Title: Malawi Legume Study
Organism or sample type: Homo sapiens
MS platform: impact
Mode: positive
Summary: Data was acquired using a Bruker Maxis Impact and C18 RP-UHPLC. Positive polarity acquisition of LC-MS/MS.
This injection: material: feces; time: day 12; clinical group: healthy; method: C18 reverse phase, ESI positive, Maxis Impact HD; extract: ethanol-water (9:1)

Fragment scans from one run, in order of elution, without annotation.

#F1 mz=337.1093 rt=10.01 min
strong (>30%): 337.105
medium (5-30%): 90.981 137.059 189.914 201.049 219.132
weak (<5%): 132.990 195.124 238.017 298.202

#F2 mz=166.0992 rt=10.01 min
strong (>30%): 124.087 166.099
medium (5-30%): 85.048 120.975 124.070 125.068 127.050

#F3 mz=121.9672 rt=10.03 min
strong (>30%): 121.966 122.096
medium (5-30%): 122.070

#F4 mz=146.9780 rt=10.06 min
strong (>30%): 123.963
medium (5-30%): 133.959 146.981
weak (<5%): 121.967

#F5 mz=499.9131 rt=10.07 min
strong (>30%): 90.975 158.964 226.951
medium (5-30%): 195.978 263.056 362.923 457.276 497.269
weak (<5%): 226.044 252.872

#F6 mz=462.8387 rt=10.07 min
strong (>30%): 90.976 158.963 226.951
medium (5-30%): 81.061 195.969 227.958 270.008
weak (<5%): 158.904 240.983 324.028

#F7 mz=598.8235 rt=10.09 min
strong (>30%): 226.950
medium (5-30%): 90.975 158.962 294.936 300.939 362.930 368.950 416.935 504.932 596.883

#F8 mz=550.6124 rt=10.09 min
strong (>30%): 90.976 158.962 213.008 226.951 298.350 345.232
medium (5-30%): 217.161 245.948 296.336 487.009

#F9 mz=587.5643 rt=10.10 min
strong (>30%): 80.947 90.975 216.920 226.952
medium (5-30%): 158.966 177.021 276.194 412.041 420.882 453.128

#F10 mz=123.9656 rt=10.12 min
strong (>30%): 83.059 123.963
medium (5-30%): 107.060 116.971

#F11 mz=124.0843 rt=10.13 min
strong (>30%): 124.087
weak (<5%): 83.057 107.052

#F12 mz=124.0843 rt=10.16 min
strong (>30%): 124.086
medium (5-30%): 83.058
weak (<5%): 84.044 91.013
